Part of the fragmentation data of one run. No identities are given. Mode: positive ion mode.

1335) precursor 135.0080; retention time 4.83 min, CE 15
62.990(95),
70.624(100),
104.999(67),
106.001(71)

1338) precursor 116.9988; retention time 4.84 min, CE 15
57.900(34),
57.916(28),
57.984(78),
58.059(100),
59.010(37),
61.038(28),
61.938(26),
62.041(60),
66.898(25),
69.900(41),
70.045(28),
71.073(45),
72.043(48),
73.088(37),
74.888(28),
76.902(42),
78.084(43),
78.984(33),
83.095(36),
83.961(39),
86.947(28),
89.046(24),
91.934(45),
92.104(36),
100.138(46),
104.030(32),
104.132(39),
105.938(36),
110.049(49),
110.133(43),
110.879(24),
111.976(30),
113.103(28),
113.115(88),
114.843(22),
114.968(24)

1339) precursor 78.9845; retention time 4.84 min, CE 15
68.217(100)

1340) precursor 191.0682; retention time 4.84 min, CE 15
75.027(27),
77.005(30),
78.983(81),
79.869(20),
87.027(45),
88.021(20),
93.000(36),
101.002(19),
103.019(100),
105.015(49),
113.002(30),
116.018(65),
116.998(82),
118.035(89),
119.016(35),
123.091(31),
129.034(26),
131.015(26),
135.026(55),
135.078(22),
139.097(28),
143.028(28),
156.151(30),
159.043(61),
166.176(32)

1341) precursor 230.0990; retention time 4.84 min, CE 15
78.984(25),
87.025(89),
99.007(26),
103.018(34),
105.944(51),
107.059(34),
119.015(25),
122.993(95),
129.036(29),
130.131(32),
131.057(57),
136.970(35),
141.032(45),
141.038(45),
143.014(28),
153.001(29),
159.043(22),
161.044(100),
168.993(31),
169.995(37),
170.122(49),
170.153(31),
185.089(60),
214.198(37)

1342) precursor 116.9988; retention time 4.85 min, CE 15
74.695(58),
83.274(74),
88.921(100),
117.001(50)

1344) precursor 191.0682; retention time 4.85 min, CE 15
57.034(81),
62.990(26),
78.985(43),
79.980(31),
85.011(33),
90.003(33),
91.021(38),
95.017(43),
99.023(36),
99.028(59),
101.039(65),
103.021(28),
113.004(44),
115.018(48),
116.998(65),
120.078(44),
122.070(57),
123.008(35),
126.986(33),
127.019(26),
129.036(76),
132.991(41),
133.024(16),
133.030(99),
150.074(100),
174.025(37),
177.858(52),
191.071(39)

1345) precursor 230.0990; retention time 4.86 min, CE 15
77.005(22),
78.985(65),
99.025(17),
107.980(17),
108.977(60),
120.976(24),
122.989(22),
122.993(24),
129.021(23),
131.017(36),
133.029(34),
133.991(17),
135.010(100),
138.985(17),
141.034(34),
151.017(17),
152.998(31),
154.126(37),
157.094(17),
159.046(40),
160.045(22),
161.022(17),
168.134(23),
182.150(22),
195.055(17),
197.077(77),
203.839(45)

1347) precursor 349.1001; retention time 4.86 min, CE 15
56.003(22),
67.040(21),
69.065(16),
75.102(20),
79.055(15),
93.982(19),
102.024(19),
107.943(14),
119.101(18),
122.850(17),
122.954(58),
124.971(13),
133.084(14),
138.948(64),
140.181(24),
156.956(23),
159.044(17),
162.984(53),
163.986(16),
164.964(56),
176.080(20),
178.979(21),
190.979(64),
191.978(17),
200.997(40),
202.005(16),
203.894(20),
219.009(100),
223.740(15),
225.945(18),
249.073(17),
261.053(95),
261.065(15),
275.131(30),
340.711(17),
344.038(16)

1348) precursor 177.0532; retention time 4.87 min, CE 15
62.989(25),
65.037(7),
78.984(100),
85.010(18),
86.988(7),
101.006(7),
103.019(36),
103.022(30),
105.001(9),
106.996(7),
107.868(9),
111.025(9),
114.059(7),
115.017(8),
116.999(34),
120.081(11),
126.893(30),
129.034(15),
130.037(7),
131.014(28),
133.018(8),
135.010(29),
136.012(9),
137.003(18),
141.034(22),
142.945(11),
159.045(68),
160.049(8),
175.185(7)

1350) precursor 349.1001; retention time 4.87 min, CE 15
78.984(9),
81.071(10),
122.955(85),
123.954(27),
127.120(10),
131.016(11),
136.971(41),
138.948(83),
139.948(14),
140.964(24),
140.968(11),
141.102(13),
146.953(15),
146.988(19),
148.969(10),
162.984(20),
164.963(42),
166.812(13),
176.964(10),
176.996(13),
180.994(27),
188.998(20),
190.977(26),
191.984(12),
197.901(11),
200.994(20),
201.001(19),
210.831(9),
219.006(100),
248.118(9),
261.052(26),
262.054(26),
290.048(9),
305.147(12),
320.053(10),
349.097(24)

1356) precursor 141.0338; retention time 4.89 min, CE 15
50.017(54),
53.026(39),
55.918(51),
59.002(48),
65.949(80),
72.929(42),
73.013(51),
78.921(94),
79.892(49),
80.049(67),
81.930(100),
82.105(80),
82.927(100),
88.948(42),
90.026(81),
92.859(54),
94.012(48),
99.866(52),
101.924(43),
103.899(46),
104.856(62),
108.075(39),
113.952(39),
114.154(52),
115.992(65),
119.044(52),
120.044(42),
123.049(61),
124.084(43),
125.066(58),
125.084(87),
125.931(54),
126.084(54),
129.832(49),
132.173(45),
137.023(80)

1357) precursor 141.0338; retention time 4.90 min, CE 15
59.358(75),
70.065(98),
83.058(100),
133.441(100)

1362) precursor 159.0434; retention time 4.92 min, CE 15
53.027(40),
54.039(28),
56.017(32),
58.920(86),
59.980(42),
63.990(39),
63.999(35),
65.039(43),
76.023(38),
78.103(26),
78.985(50),
80.981(35),
93.002(32),
95.070(52),
101.864(26),
102.047(34),
102.929(28),
103.019(28),
109.846(49),
113.004(100),
113.008(81),
115.022(40),
116.999(96),
118.974(43),
127.016(56),
127.928(73),
131.015(88),
133.072(30),
135.150(50),
139.957(50),
141.036(27),
141.909(58),
144.811(45),
145.030(32),
157.021(82),
159.041(82)

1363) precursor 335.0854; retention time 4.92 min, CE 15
78.985(8),
79.055(13),
81.070(7),
103.019(7),
104.944(4),
105.070(5),
122.954(12),
138.949(100),
139.949(14),
140.964(14),
146.952(4),
148.965(5),
156.958(29),
159.044(20),
162.984(17),
164.963(28),
165.964(6),
166.942(5),
176.964(9),
180.993(11),
182.986(6),
188.998(6),
190.977(28),
194.970(7),
195.974(4),
200.997(26),
202.976(10),
205.028(6),
219.008(48),
220.006(6),
220.011(6),
220.989(6),
221.005(4),
261.053(59),
262.049(5),
263.056(6)

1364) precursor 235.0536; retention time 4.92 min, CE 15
77.984(12),
78.985(19),
79.054(9),
122.955(12),
126.097(9),
130.061(10),
136.006(21),
137.127(10),
138.948(100),
139.946(19),
150.100(11),
156.960(9),
156.965(7),
159.049(13),
171.080(7),
178.080(11),
178.127(7),
191.978(22),
194.973(33),
201.099(21),
214.891(10),
235.054(57)

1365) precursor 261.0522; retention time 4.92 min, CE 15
71.085(12),
78.984(33),
93.872(23),
103.021(11),
104.942(24),
106.065(24),
118.960(15),
122.957(45),
124.982(17),
125.967(14),
136.951(12),
138.950(100),
144.974(12),
148.952(38),
156.959(50),
159.864(11),
160.988(23),
161.124(18),
162.984(22),
174.981(22),
179.854(20),
182.989(17),
188.994(12),
189.003(39),
190.974(13),
191.975(25),
201.002(11),
208.987(13),
219.002(26),
219.015(48),
221.000(27),
232.105(24),
241.099(15),
244.095(13),
244.105(10),
252.092(31)

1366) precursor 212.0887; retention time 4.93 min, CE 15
60.989(54),
70.067(40),
78.983(32),
83.062(29),
109.976(23),
110.095(100),
114.112(27),
117.001(42),
122.957(63),
124.970(63),
126.101(49),
131.010(34),
135.094(92),
136.085(46),
138.951(29),
140.961(18),
140.965(48),
154.133(43),
158.054(43),
159.045(29),
170.018(25)

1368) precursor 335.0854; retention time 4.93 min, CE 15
78.985(14),
79.054(7),
81.070(6),
104.944(13),
105.066(5),
116.998(12),
122.955(78),
131.014(8),
136.968(7),
138.949(100),
139.948(18),
140.945(13),
140.963(28),
146.953(18),
148.968(9),
154.978(5),
156.959(39),
159.043(30),
162.985(40),
164.962(31),
166.944(17),
172.967(12),
174.982(7),
176.962(6),
182.989(8),
189.000(11),
190.978(31),
194.973(18),
198.980(7),
201.000(25),
202.978(23),
219.008(61),
220.007(13),
220.985(11),
261.053(97),
262.055(10)

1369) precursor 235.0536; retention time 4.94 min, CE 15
58.072(42),
83.011(21),
106.978(22),
125.972(28),
126.991(23),
138.947(100),
138.954(18),
139.946(56),
141.032(15),
148.970(23),
154.127(32),
156.961(23),
161.966(26),
162.085(18),
164.963(77),
168.991(30),
184.947(14),
194.974(86),
220.090(15),
221.076(19),
235.056(17)

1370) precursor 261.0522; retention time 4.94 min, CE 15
78.984(54),
81.055(18),
100.039(21),
104.946(19),
122.065(29),
122.953(19),
122.956(69),
132.993(27),
134.071(37),
134.951(18),
136.970(29),
138.948(66),
146.952(90),
146.990(16),
147.087(61),
162.980(34),
162.985(82),
164.965(50),
165.001(19),
169.011(18),
171.113(23),
174.982(54),
177.001(67),
178.997(23),
182.989(18),
189.002(17),
189.997(39),
190.003(36),
190.978(46),
200.997(100),
203.088(44),
204.011(32),
209.071(21),
219.009(60),
227.076(42),
228.209(37)

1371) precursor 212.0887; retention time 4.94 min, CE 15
78.984(31),
96.994(12),
98.084(17),
104.999(41),
111.091(19),
113.108(17),
122.953(28),
126.099(100),
130.131(17),
133.026(29),
140.117(12),
140.964(12),
141.972(31),
152.998(23),
159.046(11),
168.137(40),
176.070(38),
182.081(14),
192.101(16),
194.973(23)

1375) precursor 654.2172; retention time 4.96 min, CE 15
56.930(100),
77.956(58),
109.015(37),
119.022(63),
159.042(42),
177.052(48),
177.934(41),
187.846(37),
188.849(46),
202.120(37),
250.797(49),
270.196(41),
270.712(41),
295.051(48),
303.682(47),
334.220(74),
335.003(67),
343.673(41),
353.130(37),
383.675(37),
409.252(36),
439.371(52),
443.867(35),
447.787(46),
470.482(68),
506.590(39),
511.812(45),
521.530(39),
551.627(52),
553.403(37),
571.319(36),
579.920(37),
580.248(65),
593.790(38),
604.244(37),
651.765(39)

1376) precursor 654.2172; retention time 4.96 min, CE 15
118.005(30),
135.009(33),
159.040(49),
159.045(49),
177.055(100),
180.057(22),
269.877(18),
278.186(26),
318.839(34),
331.186(21),
333.314(24),
354.169(34),
358.097(39),
369.134(37),
369.313(24),
385.202(49),
387.424(58),
412.428(34),
433.430(19),
454.235(24),
460.900(20),
463.002(42),
474.795(19),
489.714(36),
497.743(20),
502.406(19),
509.435(23),
516.847(23),
523.904(49),
537.662(21),
545.538(63),
546.472(20),
582.449(21),
589.294(19),
596.148(33),
605.889(38)

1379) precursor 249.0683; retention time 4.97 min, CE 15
51.908(28),
60.053(27),
63.062(39),
63.985(55),
65.015(26),
68.897(23),
70.977(24),
90.954(34),
93.896(46),
97.114(22),
99.934(23),
105.130(29),
106.993(31),
110.920(39),
114.096(26),
121.910(26),
122.957(23),
123.951(34),
130.980(29),
135.170(64),
135.178(29),
141.124(33),
146.058(35),
155.085(34),
178.948(34),
179.781(22),
191.883(25),
204.061(26),
218.061(28),
219.171(31),
233.872(29),
236.957(38),
246.958(28),
247.079(46),
247.135(23),
249.067(100)

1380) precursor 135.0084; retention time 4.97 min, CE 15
78.983(39),
82.032(100),
123.044(47),
125.917(59),
128.118(25),
135.010(49)

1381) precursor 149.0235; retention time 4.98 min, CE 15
91.019(25),
125.022(41),
132.099(65),
135.057(44),
149.024(100)

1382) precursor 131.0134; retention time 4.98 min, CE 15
52.075(100),
62.992(45),
78.047(79),
92.999(58),
113.002(38),
131.014(100)

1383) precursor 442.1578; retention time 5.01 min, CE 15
78.984(28),
90.081(12),
131.013(31),
156.959(33),
159.042(100),
159.047(22),
172.060(13),
177.056(20),
188.125(12),
199.908(7),
227.928(8),
233.993(9),
254.152(9),
290.938(24),
320.139(12),
321.014(9),
357.100(18),
357.111(10),
361.131(13),
391.044(8),
406.022(12)

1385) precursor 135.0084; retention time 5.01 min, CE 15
93.042(61),
104.998(70),
106.002(38),
120.081(100),
135.010(70)

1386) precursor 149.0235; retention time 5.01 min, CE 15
92.998(36),
113.004(53),
119.014(76),
121.029(40),
125.092(73),
126.963(71),
131.012(93),
132.100(36),
147.087(56),
149.025(100)

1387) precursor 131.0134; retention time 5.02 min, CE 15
113.004(100)

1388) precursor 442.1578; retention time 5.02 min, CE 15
78.987(31),
107.014(12),
111.093(14),
112.025(15),
113.005(10),
117.000(30),
131.013(33),
135.010(18),
158.941(15),
159.044(100),
160.045(10),
177.054(31),
201.053(24),
224.924(8),
234.784(13),
239.020(20),
251.073(7),
252.296(12),
266.082(8),
277.086(14),
284.081(9),
300.860(33),
322.145(12),
335.089(7),
380.747(9),
383.192(12),
427.074(9)

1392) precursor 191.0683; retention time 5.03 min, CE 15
78.985(21),
85.012(41),
87.027(19),
89.007(14),
93.000(11),
93.997(23),
99.988(8),
101.006(14),
103.020(100),
105.001(34),
112.999(5),
113.003(20),
115.018(8),
116.999(36),
119.018(36),
127.019(8),
129.034(13),
133.029(9),
134.034(23),
138.098(12),
138.952(21),
150.183(24),
151.110(8),
159.039(46)

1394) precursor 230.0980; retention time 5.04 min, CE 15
78.985(16),
90.965(20),
98.085(34),
108.960(100),
108.977(20),
117.016(27),
121.994(58),
122.989(25),
123.070(15),
127.085(20),
135.007(25),
138.987(95),
148.088(20),
152.868(43),
160.046(32),
161.024(30),
162.946(20),
170.126(29),
171.020(43),
172.055(15),
172.110(20),
189.142(18),
197.135(34),
212.068(29),
214.119(81)

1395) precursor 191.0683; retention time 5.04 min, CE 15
62.990(11),
77.005(10),
87.026(15),
89.003(31),
98.989(12),
102.051(17),
103.020(25),
104.024(13),
110.952(11),
111.010(21),
113.004(31),
113.008(24),
115.019(19),
116.023(22),
119.015(30),
119.054(11),
120.111(11),
123.062(11),
129.034(11),
131.012(37),
131.032(22),
141.035(28),
149.025(33),
159.045(100)

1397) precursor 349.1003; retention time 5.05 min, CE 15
53.053(14),
74.877(17),
78.983(16),
79.055(41),
81.067(29),
92.987(17),
101.963(17),
104.100(19),
104.944(13),
122.953(59),
137.002(17),
137.072(17),
138.946(50),
138.951(61),
140.964(22),
156.927(17),
162.984(32),
164.961(52),
180.994(17),
189.001(13),
189.029(13),
190.978(62),
192.993(18),
200.996(45),
206.051(14),
215.969(14),
219.008(100),
221.006(17),
228.974(13),
238.908(20),
260.304(13),
261.050(86),
262.052(28),
277.241(15),
317.936(15),
345.282(23)

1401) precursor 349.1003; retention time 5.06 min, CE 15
78.987(8),
79.054(11),
81.070(14),
104.944(15),
122.955(40),
123.953(13),
138.949(81),
139.948(7),
140.958(6),
140.964(18),
146.953(18),
148.969(14),
156.956(24),
159.046(13),
162.798(6),
162.976(7),
162.983(25),
163.984(20),
164.964(15),
172.966(9),
176.999(14),
190.978(34),
195.122(9),
200.996(18),
201.003(10),
203.044(9),
219.008(100),
219.030(6),
219.208(8),
220.011(10),
235.002(8),
242.091(7),
261.048(34),
261.055(68),
263.048(11),
265.108(11)

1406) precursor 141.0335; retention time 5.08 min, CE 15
50.013(21),
55.082(47),
56.019(32),
58.053(39),
61.931(34),
62.990(51),
64.905(21),
64.951(37),
67.909(100),
69.990(24),
70.881(77),
83.017(28),
86.886(23),
89.961(26),
90.008(26),
93.038(29),
96.944(23),
98.113(32),
98.938(50),
99.073(20),
106.029(22),
108.873(74),
112.843(72),
112.962(23),
113.002(26),
118.850(32),
121.018(21),
121.959(46),
126.060(38),
127.973(35),
129.174(35),
130.887(83),
132.030(40),
136.119(62),
136.949(28),
137.823(27)

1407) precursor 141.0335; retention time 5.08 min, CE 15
56.003(70),
84.046(100),
95.863(44),
97.011(39),
105.971(72),
113.003(31),
115.021(70),
116.016(59)

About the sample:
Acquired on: Waters SYNAPT G2-S
